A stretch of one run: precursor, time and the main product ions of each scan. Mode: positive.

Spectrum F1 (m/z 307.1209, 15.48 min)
peak_list = {103.0565: 13, 118.0437: 26, 133.0676: 31, 134.0028: 10, 146.0369: 53, 161.0599: 84, 162.0608: 30, 174.0334: 12, 189.0556: 56, 190.0563: 17, 202.0279: 47, 203.0296: 9, 217.0506: 100, 218.0581: 19}

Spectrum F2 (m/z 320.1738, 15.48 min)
peak_list = {100.0492: 100, 102.9411: 80, 120.9541: 43, 125.0570: 90, 140.9434: 74, 143.9176: 33, 146.0554: 62, 152.9459: 56, 170.9563: 45, 177.0508: 48, 190.9062: 51, 202.9141: 53, 204.9243: 44, 231.0849: 33}

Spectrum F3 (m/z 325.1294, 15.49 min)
peak_list = {101.0569: 22, 126.9795: 34, 127.8741: 37, 140.9146: 27, 144.9415: 32, 150.9554: 21, 160.9162: 25, 162.9517: 24, 170.8722: 22, 178.0948: 22, 188.9314: 28, 202.9080: 100, 220.9151: 25, 231.8877: 26}

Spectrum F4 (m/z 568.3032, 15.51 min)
peak_list = {127.0448: 19, 181.0889: 20, 213.1207: 17, 237.1499: 53, 260.0753: 13, 275.0556: 19, 298.1339: 100, 328.1478: 22, 349.9112: 48, 382.8414: 39, 448.7604: 68, 456.8819: 23, 473.8919: 86, 495.8088: 27}

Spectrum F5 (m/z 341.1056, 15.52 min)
peak_list = {140.9561: 13, 146.0484: 19, 160.9566: 18, 164.8791: 10, 180.9468: 21, 183.8894: 13, 184.8991: 18, 186.9470: 13, 192.9910: 10, 202.9115: 100, 222.8639: 11, 223.8811: 61, 253.8802: 13, 262.8480: 25}

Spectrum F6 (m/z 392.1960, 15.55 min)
peak_list = {100.0488: 100, 112.9944: 54, 132.9011: 25, 155.0881: 29, 172.8641: 40, 222.8592: 28, 232.8663: 40, 241.1101: 29, 241.9693: 36, 242.8876: 47, 260.9239: 44, 262.8859: 44, 274.8397: 38, 298.8759: 33}

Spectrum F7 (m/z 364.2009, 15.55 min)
peak_list = {105.0716: 30, 134.8999: 18, 159.9136: 34, 160.9611: 48, 170.9245: 46, 174.8605: 92, 188.9335: 100, 212.0358: 44, 214.8555: 65, 229.0289: 54, 238.8706: 71, 244.8821: 51, 258.9102: 41, 289.8394: 22}

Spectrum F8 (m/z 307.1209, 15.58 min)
peak_list = {105.0718: 14, 118.0425: 39, 133.0666: 36, 134.0005: 22, 134.0682: 16, 146.0361: 24, 161.0601: 56, 174.0343: 33, 189.0582: 20, 202.0271: 57, 202.9053: 9, 203.0298: 14, 217.0519: 100, 218.0537: 24}

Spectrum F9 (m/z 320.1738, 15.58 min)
peak_list = {100.0475: 85, 101.0474: 30, 109.9647: 20, 123.0359: 44, 123.0889: 74, 125.0605: 19, 131.0089: 27, 140.9588: 23, 160.8917: 47, 161.9275: 33, 168.8996: 16, 182.9036: 20, 184.9036: 100, 202.9152: 79}

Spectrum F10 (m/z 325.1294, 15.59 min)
peak_list = {100.9564: 19, 113.9754: 56, 126.8803: 47, 128.9394: 18, 142.9568: 14, 148.9494: 41, 154.0511: 14, 160.9215: 16, 162.9710: 13, 182.9051: 22, 184.8997: 36, 192.8710: 15, 202.9114: 100, 234.8530: 15}

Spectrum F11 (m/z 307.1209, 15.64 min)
peak_list = {118.0426: 22, 133.0662: 32, 135.0036: 9, 143.0550: 6, 146.0365: 17, 161.0619: 49, 174.0308: 16, 189.0551: 22, 190.0622: 6, 202.0300: 26, 203.0302: 10, 217.0508: 100, 218.0543: 13, 229.0512: 7}

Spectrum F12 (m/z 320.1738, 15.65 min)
peak_list = {110.0658: 34, 117.0357: 28, 121.0654: 34, 144.9357: 67, 146.8597: 57, 182.9122: 33, 184.8955: 100, 196.9703: 26, 200.9150: 35, 202.9090: 82, 203.0412: 69, 212.8668: 31, 220.9258: 37, 238.9596: 29}

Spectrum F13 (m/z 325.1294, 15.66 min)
peak_list = {116.9958: 55, 131.9213: 83, 137.0561: 38, 137.9803: 38, 148.9281: 61, 162.9247: 39, 178.8754: 40, 182.9008: 42, 193.1289: 46, 200.9090: 54, 202.9121: 89, 215.0350: 42, 219.0066: 48, 220.9214: 100}

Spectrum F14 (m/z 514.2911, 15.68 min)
peak_list = {100.0506: 100, 136.0664: 86, 153.0164: 71, 155.0664: 25, 181.0851: 49, 190.1053: 28, 223.0925: 26, 261.9196: 24, 314.8598: 27, 326.7202: 51, 330.8767: 52, 361.8139: 35, 362.8538: 24, 399.7505: 28}

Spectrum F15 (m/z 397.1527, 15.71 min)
peak_list = {111.8970: 14, 121.0264: 25, 143.9964: 11, 144.9451: 100, 192.0929: 41, 199.9452: 21, 204.9214: 32, 205.8383: 15, 220.9225: 15, 250.9729: 16, 262.8904: 45, 270.8896: 77, 298.8229: 90, 306.0760: 65}

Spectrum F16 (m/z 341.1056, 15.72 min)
peak_list = {124.9551: 17, 125.9580: 46, 157.0477: 18, 157.1003: 42, 160.9572: 51, 176.8968: 29, 176.9563: 51, 202.9106: 98, 204.9010: 45, 220.9243: 100, 236.9398: 41, 243.9021: 17, 265.0269: 22, 310.8815: 61}

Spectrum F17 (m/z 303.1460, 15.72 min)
peak_list = {108.9653: 40, 109.9624: 29, 119.0822: 31, 122.9585: 57, 133.0598: 35, 133.9993: 73, 138.9776: 26, 161.0555: 84, 174.0271: 53, 187.0392: 36, 189.0526: 71, 192.8677: 50, 202.0287: 75, 217.0560: 100}

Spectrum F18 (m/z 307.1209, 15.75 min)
peak_list = {115.0531: 12, 118.0433: 28, 133.0657: 44, 133.9998: 18, 145.0645: 14, 146.0362: 29, 161.0581: 71, 174.0301: 27, 189.0538: 37, 202.0276: 56, 202.9098: 20, 203.0286: 17, 217.0498: 100, 218.0523: 19}

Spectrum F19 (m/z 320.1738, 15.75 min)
peak_list = {100.0509: 92, 125.0566: 100, 136.9167: 40, 143.0253: 33, 144.9559: 58, 149.0280: 31, 168.8962: 29, 172.9285: 53, 173.0190: 57, 173.0601: 57, 184.9043: 36, 196.9619: 35, 200.9330: 42, 202.9098: 84}

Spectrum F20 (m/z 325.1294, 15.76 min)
peak_list = {100.9959: 23, 126.8762: 8, 164.9286: 9, 170.8680: 9, 176.8843: 15, 185.2279: 9, 188.9658: 12, 192.8932: 9, 192.9587: 22, 202.9081: 100, 204.9125: 10, 220.9210: 8, 237.9929: 10, 262.8846: 9}

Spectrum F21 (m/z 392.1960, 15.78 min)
peak_list = {107.0906: 42, 112.9866: 98, 117.0429: 38, 160.0821: 36, 178.0457: 66, 198.9324: 53, 214.8666: 38, 214.9296: 100, 216.9331: 62, 254.8321: 69, 258.8618: 73, 258.9138: 50, 259.8624: 42, 317.9439: 37}

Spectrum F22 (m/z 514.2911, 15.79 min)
peak_list = {100.0494: 100, 178.0099: 42, 213.1754: 54, 218.0941: 49, 221.0976: 36, 245.0160: 27, 255.1080: 63, 262.8920: 12, 292.9678: 45, 309.8192: 22, 315.0984: 31, 383.1944: 13, 397.8337: 35, 456.2214: 26}

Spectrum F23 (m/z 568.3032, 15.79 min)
peak_list = {130.0370: 14, 182.0380: 12, 221.1107: 15, 229.0829: 44, 257.0474: 55, 264.1090: 32, 350.3905: 40, 371.7644: 50, 400.8815: 100, 405.8313: 20, 417.7849: 30, 452.7093: 16, 470.7562: 19, 486.5704: 12}

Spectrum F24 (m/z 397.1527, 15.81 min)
peak_list = {103.0775: 19, 142.9296: 15, 155.0609: 29, 174.9879: 35, 179.9913: 24, 222.9200: 19, 236.9094: 18, 237.0279: 42, 253.8477: 22, 260.8988: 24, 274.8865: 100, 276.9124: 37, 276.9554: 33, 325.1086: 28}

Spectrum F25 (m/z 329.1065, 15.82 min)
peak_list = {109.9791: 20, 120.9567: 100, 123.0169: 36, 130.9766: 47, 142.9195: 23, 144.9170: 32, 145.9166: 48, 151.9063: 20, 190.9962: 56, 207.0424: 29, 213.8685: 25, 222.9136: 30, 242.8782: 47, 248.9882: 24}

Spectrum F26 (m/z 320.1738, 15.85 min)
peak_list = {101.0506: 60, 114.9095: 40, 120.9552: 56, 125.9503: 47, 134.9134: 43, 140.9561: 71, 144.9256: 31, 155.9901: 100, 186.9098: 74, 188.9078: 36, 189.0537: 67, 196.9666: 45, 205.0255: 60, 244.8715: 33}

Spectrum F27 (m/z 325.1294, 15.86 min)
peak_list = {108.9651: 9, 136.8725: 10, 138.0712: 18, 140.9150: 15, 142.8697: 7, 176.8909: 9, 178.9468: 13, 184.0294: 20, 186.9065: 11, 191.9086: 6, 202.9071: 100, 220.9208: 24, 222.9023: 10, 262.8896: 8}

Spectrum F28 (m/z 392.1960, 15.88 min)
peak_list = {100.0459: 41, 119.0339: 41, 136.0629: 22, 136.9323: 73, 217.0438: 28, 232.0298: 22, 232.8749: 87, 244.9303: 32, 252.7479: 14, 256.8289: 17, 257.8631: 14, 258.8716: 100, 262.8849: 36, 273.8313: 20}

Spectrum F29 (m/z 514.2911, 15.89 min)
peak_list = {100.0451: 100, 117.0553: 37, 139.1346: 54, 179.1008: 52, 192.0898: 31, 197.0670: 29, 199.1373: 67, 274.8788: 28, 296.0948: 35, 308.8730: 35, 312.9668: 60, 318.8051: 31, 350.8905: 24, 385.9319: 31}

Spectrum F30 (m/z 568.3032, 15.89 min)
peak_list = {125.0540: 47, 140.0679: 18, 267.0866: 100, 268.1258: 25, 303.8180: 48, 360.8182: 14, 365.2651: 12, 386.9596: 31, 404.0939: 14, 415.8640: 12, 437.9248: 23, 463.2272: 30, 477.2290: 35, 510.0889: 89}

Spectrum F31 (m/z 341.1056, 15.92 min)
peak_list = {100.9710: 29, 112.1134: 56, 125.0602: 36, 131.8912: 34, 153.9809: 36, 154.9711: 25, 158.9605: 26, 165.9108: 31, 194.9763: 43, 202.9088: 100, 220.9224: 82, 222.9344: 79, 251.9778: 56, 305.9552: 49}

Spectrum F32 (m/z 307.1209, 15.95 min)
peak_list = {103.0544: 16, 105.0716: 12, 118.0422: 25, 133.0654: 37, 146.0364: 29, 147.0380: 13, 152.8965: 14, 161.0596: 64, 162.0623: 11, 174.0295: 24, 189.0540: 26, 202.0277: 65, 217.0517: 100, 218.0593: 16}

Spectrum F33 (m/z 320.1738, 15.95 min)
peak_list = {100.0487: 100, 109.0656: 38, 130.0067: 39, 137.0924: 36, 156.0626: 22, 180.9145: 21, 182.9245: 43, 184.9268: 19, 192.1033: 28, 198.9320: 67, 201.9224: 28, 202.9153: 25, 216.9232: 20, 230.9333: 30}

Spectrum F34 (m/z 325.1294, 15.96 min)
peak_list = {100.0522: 20, 136.0095: 7, 159.0495: 11, 159.0846: 34, 162.9191: 14, 178.9511: 26, 180.9124: 13, 184.9114: 16, 196.9664: 8, 202.9106: 100, 214.8620: 20, 220.8755: 11, 220.9194: 17, 237.0654: 12}

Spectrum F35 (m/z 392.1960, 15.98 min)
peak_list = {101.0894: 33, 103.9612: 30, 126.9548: 25, 136.0653: 100, 136.8292: 40, 156.8974: 42, 197.8939: 41, 239.8905: 49, 243.8276: 32, 244.8831: 34, 248.8921: 65, 320.8269: 40, 323.7850: 29, 330.9554: 28}

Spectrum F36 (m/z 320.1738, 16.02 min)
peak_list = {100.0489: 25, 112.9652: 73, 147.0204: 31, 149.9101: 21, 155.9433: 11, 160.9648: 11, 174.9603: 32, 182.9182: 15, 195.0224: 19, 201.9212: 15, 202.9057: 100, 225.0247: 13, 237.9936: 14, 242.8897: 14}

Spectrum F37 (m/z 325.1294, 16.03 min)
peak_list = {102.9473: 7, 106.9795: 11, 118.9960: 4, 154.8756: 5, 160.0005: 3, 174.9436: 5, 176.0061: 15, 181.0940: 7, 186.9218: 9, 202.9103: 100, 212.0766: 9, 214.8534: 4, 220.9198: 15, 234.1321: 8}

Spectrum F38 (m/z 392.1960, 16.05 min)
peak_list = {100.0482: 60, 125.0721: 100, 150.0559: 52, 171.9854: 33, 172.8811: 33, 174.0232: 54, 188.9318: 62, 195.1194: 31, 256.8172: 25, 256.9016: 40, 258.8676: 39, 262.8877: 29, 274.1200: 44, 286.9176: 31}

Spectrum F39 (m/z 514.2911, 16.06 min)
peak_list = {100.0449: 54, 117.0513: 38, 201.0625: 11, 239.0414: 20, 244.2111: 11, 250.1047: 57, 263.8025: 11, 285.8183: 12, 305.8876: 21, 326.8945: 100, 336.8616: 73, 352.8449: 11, 361.8696: 23, 361.9485: 14}

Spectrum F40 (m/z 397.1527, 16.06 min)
peak_list = {106.9799: 45, 110.0705: 26, 127.0709: 49, 160.0450: 100, 182.9596: 31, 197.8929: 76, 202.9109: 33, 220.8591: 49, 246.8781: 39, 248.9337: 40, 266.0154: 62, 280.8923: 62, 290.8942: 33, 355.1142: 38}

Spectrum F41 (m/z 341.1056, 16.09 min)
peak_list = {118.8615: 51, 123.0311: 52, 124.9360: 45, 131.0327: 42, 140.9506: 47, 152.8785: 31, 202.9050: 100, 209.1052: 27, 210.8900: 32, 215.9526: 61, 238.9321: 28, 242.8694: 49, 246.9167: 67, 271.0908: 41}

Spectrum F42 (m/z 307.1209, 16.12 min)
peak_list = {103.0535: 17, 118.0428: 42, 133.0651: 60, 134.0028: 22, 146.0376: 56, 147.0383: 10, 161.0593: 100, 162.0601: 17, 189.0562: 48, 190.0546: 11, 202.0289: 57, 203.0346: 18, 217.0495: 95, 218.0552: 13}

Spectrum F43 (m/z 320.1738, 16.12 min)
peak_list = {100.0473: 100, 105.0702: 17, 114.8756: 22, 116.0653: 20, 119.0444: 29, 134.0958: 34, 140.9501: 29, 142.9501: 31, 149.0240: 29, 177.0540: 27, 186.9161: 34, 202.9063: 67, 217.0605: 18, 261.8794: 26}

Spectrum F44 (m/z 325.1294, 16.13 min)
peak_list = {118.9157: 16, 170.0720: 19, 171.8672: 36, 176.8937: 32, 179.0999: 28, 184.8998: 100, 192.8833: 26, 200.9214: 14, 202.9109: 49, 214.8569: 63, 220.9160: 75, 264.7992: 24, 282.0003: 20, 287.0928: 19}

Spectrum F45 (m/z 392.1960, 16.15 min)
peak_list = {100.0466: 52, 107.0398: 53, 108.0447: 100, 138.0970: 51, 152.0605: 48, 192.9192: 74, 202.8936: 49, 207.1198: 65, 215.8606: 65, 220.9211: 70, 229.1105: 75, 229.8456: 49, 272.8701: 63, 280.8819: 58}

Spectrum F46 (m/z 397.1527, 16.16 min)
peak_list = {118.9196: 100, 130.8839: 30, 143.0822: 30, 155.9141: 100, 175.8812: 24, 190.0233: 28, 220.8725: 39, 232.8661: 77, 235.0334: 37, 240.8958: 68, 276.9026: 21, 280.8926: 27, 287.8511: 35, 325.1224: 21}

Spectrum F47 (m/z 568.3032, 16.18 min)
peak_list = {100.0473: 100, 112.0923: 23, 191.1354: 22, 248.0642: 22, 316.8633: 11, 332.8873: 34, 344.9487: 14, 379.0982: 43, 405.0321: 31, 478.9598: 11, 480.7452: 15, 482.3160: 22, 505.3069: 12, 529.8349: 16}

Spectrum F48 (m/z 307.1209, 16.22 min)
peak_list = {103.0572: 8, 118.0426: 13, 133.0661: 23, 146.0366: 27, 161.0613: 51, 174.0305: 20, 186.0289: 7, 189.0590: 18, 190.0549: 8, 202.0273: 30, 202.9128: 8, 203.0289: 8, 217.0522: 100, 218.0539: 6}

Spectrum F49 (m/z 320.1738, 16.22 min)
peak_list = {100.0456: 100, 101.0477: 13, 112.9679: 18, 129.0126: 18, 130.9583: 13, 132.9621: 19, 135.0592: 33, 136.0598: 21, 137.0952: 14, 140.9506: 18, 162.9078: 15, 183.0535: 22, 202.9169: 17, 224.0172: 16}

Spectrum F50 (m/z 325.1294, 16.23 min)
peak_list = {116.9662: 16, 132.9330: 26, 139.9144: 29, 148.9128: 20, 160.9094: 19, 173.1248: 36, 178.9457: 40, 180.0971: 15, 182.9052: 20, 184.8960: 39, 196.0031: 26, 202.9066: 90, 220.9163: 100, 244.8714: 30}

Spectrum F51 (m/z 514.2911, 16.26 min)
peak_list = {100.0487: 80, 107.0796: 55, 117.0548: 65, 151.0674: 36, 260.8671: 27, 273.8427: 26, 279.1584: 67, 327.9527: 30, 331.8359: 30, 355.1562: 31, 385.1345: 55, 391.8440: 45, 406.8273: 100, 418.8564: 29}

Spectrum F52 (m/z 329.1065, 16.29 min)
peak_list = {110.0753: 30, 130.9543: 26, 136.8832: 84, 145.1000: 39, 148.8957: 65, 154.9528: 50, 156.8642: 49, 160.9834: 36, 177.1286: 38, 207.0829: 26, 226.8785: 28, 232.8702: 73, 242.8927: 100, 271.8901: 54}

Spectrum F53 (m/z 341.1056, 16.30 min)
peak_list = {106.9455: 16, 108.9626: 19, 111.0815: 17, 112.0861: 20, 112.8975: 19, 114.0923: 22, 122.0692: 24, 130.9604: 19, 139.9135: 20, 150.8953: 24, 168.9062: 34, 202.9105: 100, 220.9186: 58, 222.9147: 21}

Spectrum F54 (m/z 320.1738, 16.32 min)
peak_list = {100.0495: 100, 101.9441: 38, 118.0415: 11, 140.9606: 16, 142.9514: 10, 159.8959: 9, 160.8979: 15, 163.0675: 11, 176.9697: 20, 184.9095: 23, 198.9280: 11, 205.0447: 45, 217.0599: 10, 260.8540: 15}

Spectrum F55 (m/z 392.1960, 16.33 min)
peak_list = {100.0452: 100, 125.0581: 27, 133.9690: 30, 168.9212: 33, 172.9435: 37, 191.8419: 40, 198.8838: 29, 198.9370: 27, 204.8972: 35, 206.9179: 37, 214.8536: 34, 240.8971: 47, 242.8834: 61, 250.9076: 34}

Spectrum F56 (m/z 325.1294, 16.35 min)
peak_list = {107.0887: 15, 115.9890: 11, 148.9891: 15, 156.8926: 12, 171.8681: 32, 184.8990: 31, 200.9190: 13, 200.9722: 10, 202.9092: 100, 214.8604: 21, 220.9191: 24, 222.8705: 11, 226.0638: 16, 244.8728: 24}

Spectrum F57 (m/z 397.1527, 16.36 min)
peak_list = {108.9632: 28, 135.0459: 30, 184.9361: 24, 198.8520: 36, 202.9078: 72, 204.8997: 39, 210.9679: 29, 220.9222: 41, 245.8795: 30, 254.8806: 100, 280.8860: 50, 298.9170: 22, 311.2069: 39, 381.1916: 40}

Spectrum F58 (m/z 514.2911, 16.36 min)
peak_list = {100.0468: 100, 196.1186: 67, 197.0351: 31, 221.1371: 44, 227.1310: 54, 238.1174: 46, 255.1184: 41, 302.9303: 27, 318.8713: 26, 350.8761: 23, 365.1333: 31, 369.7988: 58, 403.8325: 61, 450.0154: 19}

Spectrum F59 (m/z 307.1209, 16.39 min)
peak_list = {103.0551: 20, 106.0387: 6, 115.0532: 10, 118.0411: 24, 133.0638: 23, 146.0340: 30, 149.0181: 6, 161.0605: 62, 162.0654: 20, 174.0303: 11, 189.0567: 40, 202.0255: 69, 217.0509: 100, 218.0541: 13}

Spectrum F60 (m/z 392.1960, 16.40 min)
peak_list = {100.0470: 100, 136.0565: 12, 175.1075: 12, 188.9386: 39, 192.0776: 24, 198.8781: 15, 216.9273: 17, 218.8787: 14, 244.8276: 11, 272.8913: 10, 277.9547: 12, 278.8681: 46, 282.8403: 22, 306.8697: 11}

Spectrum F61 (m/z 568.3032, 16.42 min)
peak_list = {100.0480: 34, 136.0624: 100, 168.0959: 67, 184.0706: 20, 227.0911: 35, 238.8833: 17, 251.0077: 25, 283.9258: 17, 337.8798: 17, 378.7865: 23, 387.1628: 23, 392.9769: 27, 399.8368: 20, 491.0324: 33}

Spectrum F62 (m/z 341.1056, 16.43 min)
peak_list = {110.0726: 12, 139.0119: 23, 146.9334: 11, 153.9521: 16, 155.9167: 14, 160.9593: 18, 168.9712: 37, 184.9007: 49, 202.9128: 100, 218.9336: 17, 219.8897: 15, 220.9257: 38, 222.9209: 24, 254.1131: 13}

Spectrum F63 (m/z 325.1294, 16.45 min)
peak_list = {139.0166: 14, 140.9514: 34, 143.9444: 20, 145.9887: 25, 155.0262: 12, 170.9179: 19, 174.9951: 21, 182.9052: 22, 194.8764: 16, 202.9095: 100, 203.2439: 16, 214.8580: 27, 220.9164: 30, 244.8859: 35}

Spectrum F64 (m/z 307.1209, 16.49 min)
peak_list = {103.0551: 17, 118.0419: 36, 119.0431: 18, 133.0660: 40, 133.9989: 19, 146.0368: 31, 147.0416: 17, 161.0602: 53, 162.0633: 12, 174.0275: 13, 189.0549: 41, 202.0269: 46, 202.9087: 14, 217.0505: 100}

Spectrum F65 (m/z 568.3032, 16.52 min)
peak_list = {100.0462: 84, 105.1050: 81, 154.0982: 37, 171.0725: 25, 216.0957: 53, 249.1857: 19, 285.1908: 93, 302.9669: 23, 316.7857: 42, 331.8188: 100, 408.3826: 18, 422.8347: 37, 472.2744: 24, 533.8130: 28}

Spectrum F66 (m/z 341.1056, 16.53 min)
peak_list = {108.9602: 56, 138.0561: 20, 142.9553: 31, 146.9580: 20, 164.8759: 25, 189.0937: 24, 194.8712: 17, 202.9066: 100, 204.9072: 18, 206.9055: 74, 220.9229: 27, 224.8659: 39, 228.9398: 20, 333.7323: 25}

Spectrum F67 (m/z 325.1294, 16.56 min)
peak_list = {127.0320: 29, 128.9656: 14, 136.9923: 22, 152.9070: 41, 157.8840: 29, 172.9398: 39, 190.9125: 41, 202.9106: 100, 204.9157: 12, 206.8884: 13, 219.8845: 14, 220.9236: 62, 232.8613: 15, 262.8808: 21}

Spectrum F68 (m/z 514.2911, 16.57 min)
peak_list = {100.0455: 65, 146.0738: 61, 169.0898: 35, 180.9170: 21, 216.0450: 47, 259.8408: 23, 265.9720: 19, 269.8857: 100, 282.8469: 24, 317.9068: 24, 334.9828: 39, 369.1960: 21, 387.1064: 21, 392.8538: 30}

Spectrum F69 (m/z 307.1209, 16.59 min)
peak_list = {103.0525: 12, 105.0673: 11, 118.0427: 31, 133.0670: 21, 146.0364: 41, 161.0622: 53, 162.0661: 18, 174.0360: 23, 187.9031: 10, 189.0551: 44, 202.0282: 46, 202.9126: 15, 217.0504: 100, 218.0516: 17}

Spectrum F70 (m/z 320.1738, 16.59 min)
peak_list = {100.0462: 100, 101.0587: 42, 113.0335: 14, 120.0747: 24, 125.0199: 19, 125.0669: 16, 125.0962: 21, 130.9604: 17, 132.9121: 12, 140.9579: 64, 173.0201: 44, 193.9490: 45, 202.9070: 30, 214.8543: 18}

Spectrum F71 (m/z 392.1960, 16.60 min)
peak_list = {100.0502: 100, 108.0476: 23, 115.9939: 33, 143.0808: 42, 152.8936: 57, 156.8839: 41, 174.9462: 27, 201.9593: 24, 211.9048: 20, 220.9180: 20, 231.0616: 25, 240.8538: 24, 255.1109: 19, 256.9098: 27}

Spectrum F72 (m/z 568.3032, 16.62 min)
peak_list = {211.1125: 7, 243.9708: 7, 286.0976: 10, 286.1492: 9, 300.8967: 8, 318.8189: 5, 319.9107: 8, 351.2110: 12, 363.1730: 6, 382.3881: 100, 386.3437: 6, 388.8804: 15, 433.1813: 15, 478.7244: 5}

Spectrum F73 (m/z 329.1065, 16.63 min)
peak_list = {111.0656: 37, 118.9221: 65, 120.9909: 33, 145.0061: 100, 156.8871: 51, 158.8640: 54, 167.9825: 69, 180.9281: 52, 204.9524: 52, 220.9175: 37, 229.8839: 45, 242.8822: 37, 243.8793: 54, 248.0093: 40}

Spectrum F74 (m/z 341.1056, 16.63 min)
peak_list = {128.9637: 41, 133.9223: 36, 147.9206: 46, 168.9574: 51, 193.0098: 66, 200.9175: 55, 202.9096: 100, 210.9042: 29, 215.0989: 100, 220.9299: 39, 235.9392: 54, 248.9879: 31, 264.8749: 45, 308.8434: 36}

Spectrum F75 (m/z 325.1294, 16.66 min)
peak_list = {103.9608: 46, 107.0858: 30, 111.0772: 50, 120.9645: 50, 129.0195: 33, 144.0445: 50, 164.9146: 49, 166.0185: 33, 181.0830: 30, 202.9107: 100, 204.8948: 31, 208.9354: 40, 220.9194: 76, 262.8828: 28}

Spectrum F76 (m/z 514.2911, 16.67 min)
peak_list = {109.1003: 71, 117.0544: 34, 118.0646: 47, 145.0620: 66, 147.0458: 28, 161.0791: 100, 199.1090: 53, 208.9225: 35, 238.9494: 62, 296.1479: 35, 317.0541: 39, 359.7943: 32, 388.8104: 81, 482.2691: 24}

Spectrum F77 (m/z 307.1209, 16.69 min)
peak_list = {118.0407: 19, 131.0486: 12, 133.0659: 38, 146.0357: 16, 160.0558: 12, 161.0609: 51, 174.0336: 15, 189.0525: 16, 202.0274: 51, 202.9068: 16, 203.0286: 15, 217.0505: 100, 218.0552: 28, 229.0527: 14}

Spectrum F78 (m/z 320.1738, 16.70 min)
peak_list = {100.0522: 100, 101.0565: 25, 101.9531: 29, 105.0249: 27, 128.9155: 14, 140.9623: 11, 144.0307: 32, 155.8903: 40, 167.0829: 31, 173.9163: 20, 184.9086: 34, 188.9284: 29, 198.9318: 42, 202.9072: 97}

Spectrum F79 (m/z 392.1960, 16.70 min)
peak_list = {100.0485: 88, 105.0105: 28, 112.9902: 35, 121.1055: 52, 124.0606: 35, 135.8943: 47, 140.9159: 100, 167.0829: 26, 210.0608: 58, 254.8316: 51, 274.8370: 38, 289.0904: 26, 323.9941: 27, 375.8217: 37}

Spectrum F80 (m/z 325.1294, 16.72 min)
peak_list = {115.0058: 19, 128.8638: 12, 140.9113: 18, 160.9137: 16, 175.8834: 13, 188.9086: 14, 198.9020: 22, 201.9351: 15, 202.8717: 14, 202.9084: 100, 220.9135: 31, 223.9818: 20, 239.1140: 19, 281.1025: 23}

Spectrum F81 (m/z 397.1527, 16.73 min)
peak_list = {126.0608: 31, 131.9895: 18, 162.9989: 83, 177.0788: 17, 177.8635: 19, 210.1024: 69, 214.8551: 15, 220.9295: 29, 235.0267: 16, 241.8597: 27, 266.8920: 57, 280.8964: 20, 300.8146: 29, 348.8938: 100}

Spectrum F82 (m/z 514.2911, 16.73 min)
peak_list = {100.0478: 36, 117.0579: 100, 133.0817: 26, 136.0806: 20, 178.0247: 33, 230.9024: 64, 243.9385: 24, 291.1577: 21, 292.9336: 43, 300.8793: 33, 346.8789: 40, 375.8121: 18, 396.8301: 30, 422.8263: 35}

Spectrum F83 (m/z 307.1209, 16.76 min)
peak_list = {118.0415: 22, 129.0305: 5, 133.0652: 13, 134.0691: 4, 146.0379: 31, 161.0623: 58, 162.0644: 9, 174.0303: 15, 184.9008: 9, 189.0525: 37, 202.0280: 31, 202.9139: 6, 203.0271: 9, 217.0505: 100}

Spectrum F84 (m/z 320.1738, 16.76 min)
peak_list = {100.0480: 96, 103.9840: 29, 105.0085: 100, 112.9650: 47, 115.0303: 61, 157.9316: 86, 161.8987: 33, 174.9685: 71, 182.9110: 21, 184.8980: 42, 189.0104: 21, 196.9679: 24, 220.9137: 17, 225.9109: 27}

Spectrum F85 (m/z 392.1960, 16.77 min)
peak_list = {100.0498: 100, 108.0464: 19, 109.0230: 25, 114.9975: 21, 134.8959: 47, 136.0666: 33, 143.0717: 47, 155.0900: 15, 200.9501: 15, 202.8948: 19, 205.0375: 63, 278.9025: 25, 279.9817: 19, 288.9091: 18}

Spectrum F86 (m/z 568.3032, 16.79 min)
peak_list = {100.0496: 100, 100.0875: 11, 112.8943: 12, 241.1953: 19, 262.8860: 8, 287.1107: 9, 319.8296: 8, 347.8047: 12, 352.1841: 58, 358.7776: 13, 377.1301: 11, 418.0623: 43, 438.0551: 7, 451.1126: 16}

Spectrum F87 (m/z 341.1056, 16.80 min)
peak_list = {143.8732: 13, 157.9670: 86, 162.9080: 35, 173.9567: 40, 177.0916: 20, 182.8981: 27, 184.8954: 14, 189.0348: 25, 189.8376: 18, 202.9089: 100, 204.9498: 40, 220.9123: 73, 222.9180: 42, 240.0818: 17}

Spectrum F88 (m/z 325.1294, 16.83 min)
peak_list = {115.9603: 23, 125.0039: 18, 125.0621: 37, 132.9056: 56, 142.0056: 16, 149.0478: 15, 161.0954: 29, 182.9124: 19, 183.1025: 18, 202.9090: 93, 218.9328: 43, 220.9210: 100, 260.1109: 16, 263.1488: 60}

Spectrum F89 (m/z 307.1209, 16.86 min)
peak_list = {118.0422: 21, 131.0483: 9, 133.0667: 23, 133.9986: 15, 134.0659: 14, 146.0387: 42, 161.0607: 62, 174.0335: 36, 189.0560: 41, 202.0283: 55, 202.9133: 10, 203.0328: 14, 217.0518: 100, 218.0530: 21}

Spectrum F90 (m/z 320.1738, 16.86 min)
peak_list = {100.0496: 63, 121.1003: 36, 125.0598: 44, 134.8933: 44, 144.9166: 41, 151.1105: 35, 156.9523: 64, 158.9542: 32, 161.9148: 38, 196.9651: 44, 201.9229: 27, 202.9077: 100, 220.9241: 30, 227.0319: 28}

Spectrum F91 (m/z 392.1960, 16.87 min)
peak_list = {100.0470: 100, 130.0794: 17, 136.0646: 25, 148.0787: 31, 150.0511: 44, 174.9298: 39, 181.0450: 16, 198.9453: 17, 210.9013: 44, 227.0020: 47, 232.8645: 47, 254.9978: 47, 256.8343: 17, 258.8516: 18}

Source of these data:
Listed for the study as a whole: Human, Rat, Mouse, Monkey
MS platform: 6530 QTOF/MS
Sample: material: liver microsomes; time: 4 h
Study: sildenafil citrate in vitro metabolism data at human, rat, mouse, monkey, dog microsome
